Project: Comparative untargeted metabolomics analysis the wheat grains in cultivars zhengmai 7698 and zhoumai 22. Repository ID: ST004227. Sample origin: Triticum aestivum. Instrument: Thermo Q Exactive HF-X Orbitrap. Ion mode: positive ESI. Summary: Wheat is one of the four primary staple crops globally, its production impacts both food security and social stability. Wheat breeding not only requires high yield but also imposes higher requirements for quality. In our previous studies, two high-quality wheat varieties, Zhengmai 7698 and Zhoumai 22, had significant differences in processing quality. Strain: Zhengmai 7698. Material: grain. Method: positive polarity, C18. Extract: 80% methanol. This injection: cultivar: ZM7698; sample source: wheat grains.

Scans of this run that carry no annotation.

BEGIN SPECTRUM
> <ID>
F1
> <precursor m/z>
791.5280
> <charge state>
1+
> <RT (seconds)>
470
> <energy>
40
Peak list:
(87.9439 3);
(95.0857 4);
(124.9376 10);
(300.9605 10);
(437.2036 30);
(461.2033 33);
(511.2847 5);
(535.2876 8);
(600.1816 4);
(791.5267 100)
END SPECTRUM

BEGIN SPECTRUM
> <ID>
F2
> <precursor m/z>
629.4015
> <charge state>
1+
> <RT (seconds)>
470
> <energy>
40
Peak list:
(88.0949 4);
(203.0547 4);
(213.9189 60);
(300.9747 15);
(535.6747 4);
(629.4005 100)
END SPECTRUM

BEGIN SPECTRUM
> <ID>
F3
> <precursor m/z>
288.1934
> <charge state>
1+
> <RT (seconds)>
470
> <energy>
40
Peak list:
(57.0706 1);
(90.9770 100);
(106.0865 1);
(220.9344 62);
(228.0903 2);
(256.0851 1);
(257.0628 2);
(288.1937 11)
END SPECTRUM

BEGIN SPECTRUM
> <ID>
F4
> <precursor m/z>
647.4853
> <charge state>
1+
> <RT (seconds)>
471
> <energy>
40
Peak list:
(215.7770 34);
(300.9598 6);
(391.2446 3);
(647.4871 100)
END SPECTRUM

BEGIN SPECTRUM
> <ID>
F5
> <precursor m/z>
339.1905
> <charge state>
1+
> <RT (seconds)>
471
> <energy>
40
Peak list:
(339.0733 2);
(339.1904 100);
(339.2471 5);
(339.2893 1);
(339.3452 1)
END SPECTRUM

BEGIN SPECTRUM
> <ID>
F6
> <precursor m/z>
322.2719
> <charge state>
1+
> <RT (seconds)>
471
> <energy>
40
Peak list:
(64.9781 1);
(214.7985 10);
(294.9321 1);
(300.9601 3);
(322.2676 100)
END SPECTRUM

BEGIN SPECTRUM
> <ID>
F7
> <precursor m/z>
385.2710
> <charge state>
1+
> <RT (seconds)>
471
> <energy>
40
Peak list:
(56.9654 4);
(216.8141 17);
(293.1801 3);
(300.9619 3);
(311.1877 6);
(317.2063 28);
(318.2407 7);
(321.2106 3);
(339.2221 3);
(385.2727 100)
END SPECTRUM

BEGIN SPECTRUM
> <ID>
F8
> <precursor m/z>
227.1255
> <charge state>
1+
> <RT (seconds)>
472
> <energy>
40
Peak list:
(90.9770 100);
(158.9642 19);
(215.2323 3);
(227.1224 18)
END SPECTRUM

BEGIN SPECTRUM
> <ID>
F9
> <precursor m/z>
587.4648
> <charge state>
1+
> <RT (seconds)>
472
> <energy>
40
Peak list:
(64.9781 4);
(108.0622 2);
(120.9885 2);
(213.9915 41);
(223.1696 2);
(300.9481 9);
(386.2537 3);
(555.2903 3);
(587.4632 100)
END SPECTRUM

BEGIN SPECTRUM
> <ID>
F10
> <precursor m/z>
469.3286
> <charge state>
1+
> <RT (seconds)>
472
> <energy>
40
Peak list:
(56.9656 17);
(64.9782 33);
(128.9536 21);
(135.0034 47);
(300.9446 44);
(300.9850 35);
(332.9482 23);
(351.1871 33);
(401.1589 100)
END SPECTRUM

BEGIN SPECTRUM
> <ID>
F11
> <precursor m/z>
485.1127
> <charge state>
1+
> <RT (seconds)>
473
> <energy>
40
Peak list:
(53.8996 3);
(53.9268 12);
(53.9301 8);
(300.9437 2);
(300.9778 3);
(453.3702 10);
(467.3149 3);
(471.3804 3);
(485.1124 100)
END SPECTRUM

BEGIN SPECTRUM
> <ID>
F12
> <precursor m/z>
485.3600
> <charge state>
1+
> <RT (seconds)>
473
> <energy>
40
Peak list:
(53.8998 1);
(53.9023 1);
(53.9269 3);
(53.9302 2);
(90.9775 1);
(300.9641 2);
(453.3745 2);
(471.3806 1);
(485.3622 100)
END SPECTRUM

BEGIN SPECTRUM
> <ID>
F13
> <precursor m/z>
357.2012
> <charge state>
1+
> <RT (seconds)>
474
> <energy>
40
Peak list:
(62.9823 14);
(73.0474 14);
(90.9771 91);
(91.0581 11);
(215.1204 7);
(215.1604 8);
(220.9345 53);
(287.0078 8);
(288.9218 66);
(357.2008 100)
END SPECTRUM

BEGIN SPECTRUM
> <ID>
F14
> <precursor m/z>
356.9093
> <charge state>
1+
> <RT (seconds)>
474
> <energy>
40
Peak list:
(62.9824 12);
(73.0474 14);
(90.9771 100);
(91.0578 13);
(120.0037 5);
(220.9347 57);
(287.0083 8);
(288.9218 63);
(300.9547 16);
(339.1897 7)
END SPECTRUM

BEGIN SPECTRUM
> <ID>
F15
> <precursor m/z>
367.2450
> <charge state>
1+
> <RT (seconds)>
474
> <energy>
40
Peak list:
(56.9655 9);
(110.9757 8);
(300.9713 8);
(308.2660 6);
(317.1790 40);
(335.1893 100);
(336.1942 11);
(349.2036 6);
(353.2001 19);
(367.2442 92)
END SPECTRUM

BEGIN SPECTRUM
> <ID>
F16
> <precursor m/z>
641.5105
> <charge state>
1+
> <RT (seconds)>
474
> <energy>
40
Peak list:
(71.0772 3);
(78.0516 3);
(110.9971 3);
(300.9408 7);
(300.9828 8);
(311.1603 3);
(641.5117 100)
END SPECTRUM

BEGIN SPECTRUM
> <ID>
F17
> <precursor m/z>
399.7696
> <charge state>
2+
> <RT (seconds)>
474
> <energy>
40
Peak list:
(56.9655 22);
(86.0969 59);
(125.0000 15);
(163.0154 23);
(313.2043 16);
(319.1942 18);
(321.2100 60);
(339.2207 100);
(478.3289 89);
(479.3325 33)
END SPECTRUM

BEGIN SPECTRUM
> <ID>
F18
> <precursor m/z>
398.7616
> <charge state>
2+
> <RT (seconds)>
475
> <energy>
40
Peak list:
(56.9655 20);
(86.0969 55);
(125.0000 21);
(163.0154 19);
(319.1942 81);
(321.2102 30);
(337.2049 58);
(339.2208 47);
(478.3288 100);
(479.3313 16)
END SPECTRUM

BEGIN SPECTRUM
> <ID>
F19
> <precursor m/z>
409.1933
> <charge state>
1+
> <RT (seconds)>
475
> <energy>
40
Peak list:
(62.9825 6);
(83.0860 5);
(86.0967 3);
(90.9771 11);
(216.9073 7);
(317.1789 4);
(323.1956 9);
(335.1892 4);
(341.2063 100);
(342.2112 8)
END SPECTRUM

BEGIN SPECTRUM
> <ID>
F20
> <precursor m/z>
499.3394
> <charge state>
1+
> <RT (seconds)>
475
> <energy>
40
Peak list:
(86.0971 2);
(90.9771 52);
(158.9640 25);
(213.7485 8);
(213.7891 11);
(226.9515 55);
(300.9702 6);
(467.3167 3);
(481.3280 6);
(499.3401 100)
END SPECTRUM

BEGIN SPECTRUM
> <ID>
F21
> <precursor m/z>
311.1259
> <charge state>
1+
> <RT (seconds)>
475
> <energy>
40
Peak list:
(56.9654 2);
(69.0706 2);
(73.0474 2);
(83.0860 2);
(95.0859 2);
(121.0647 2);
(142.9386 43);
(225.0444 3);
(300.9628 3);
(311.1272 100)
END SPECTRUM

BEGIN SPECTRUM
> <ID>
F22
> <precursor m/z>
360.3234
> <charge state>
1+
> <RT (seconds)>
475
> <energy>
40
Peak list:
(62.9825 6);
(90.9770 8);
(156.9545 8);
(215.0648 9);
(215.1004 25);
(215.1405 7);
(300.9537 6);
(314.2088 5);
(328.2342 12);
(360.3238 100)
END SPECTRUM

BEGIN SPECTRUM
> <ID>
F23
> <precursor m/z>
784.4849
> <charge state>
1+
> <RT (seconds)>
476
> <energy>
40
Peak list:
(86.0969 27);
(124.9376 19);
(124.9999 16);
(142.9479 4);
(146.9818 10);
(184.0734 100);
(214.0125 6);
(461.2036 39);
(601.5087 4);
(725.4976 5)
END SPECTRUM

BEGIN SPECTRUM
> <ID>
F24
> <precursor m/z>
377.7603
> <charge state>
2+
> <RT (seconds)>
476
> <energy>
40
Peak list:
(56.9655 8);
(57.0706 42);
(71.0862 23);
(85.1016 15);
(98.9758 7);
(111.0443 17);
(214.3645 14);
(283.1944 7);
(354.2314 5);
(377.7604 100)
END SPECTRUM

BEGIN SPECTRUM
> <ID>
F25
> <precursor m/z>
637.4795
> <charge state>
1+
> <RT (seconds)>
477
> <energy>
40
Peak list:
(62.9888 1);
(67.0547 2);
(131.0489 1);
(300.9611 10);
(438.7282 1);
(637.4807 100)
END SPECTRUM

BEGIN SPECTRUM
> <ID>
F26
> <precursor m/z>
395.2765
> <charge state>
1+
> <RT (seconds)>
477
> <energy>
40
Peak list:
(69.0706 1);
(81.0704 2);
(95.0861 1);
(107.0860 1);
(109.1015 1);
(135.1167 1);
(147.1168 2);
(159.1172 1);
(161.1323 2);
(395.2766 100)
END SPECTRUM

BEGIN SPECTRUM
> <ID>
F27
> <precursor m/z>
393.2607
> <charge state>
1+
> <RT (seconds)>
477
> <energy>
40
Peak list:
(64.9778 1);
(214.1481 5);
(300.9723 1);
(324.8885 1);
(361.2318 1);
(377.7609 3);
(378.2598 1);
(393.2563 100)
END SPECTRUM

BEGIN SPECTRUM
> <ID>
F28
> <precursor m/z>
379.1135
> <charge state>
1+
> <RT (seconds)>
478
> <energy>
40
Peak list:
(57.0706 4);
(71.0861 2);
(90.9769 2);
(142.9385 25);
(214.1553 5);
(214.1814 4);
(311.1260 100);
(312.1281 7);
(351.1825 2);
(379.1170 2)
END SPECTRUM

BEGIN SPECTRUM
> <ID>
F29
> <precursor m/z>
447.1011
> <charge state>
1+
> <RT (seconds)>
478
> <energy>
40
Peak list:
(90.9772 8);
(142.9385 31);
(213.7792 7);
(213.8056 11);
(300.9596 4);
(311.1261 100);
(312.1309 4);
(361.0265 3);
(379.1140 21);
(379.1758 3)
END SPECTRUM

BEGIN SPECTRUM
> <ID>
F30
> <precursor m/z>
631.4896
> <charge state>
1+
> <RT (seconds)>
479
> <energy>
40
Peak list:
(50.9213 1);
(215.9877 15);
(286.8542 2);
(300.9572 4);
(371.2832 2);
(600.7325 2);
(631.4952 100)
END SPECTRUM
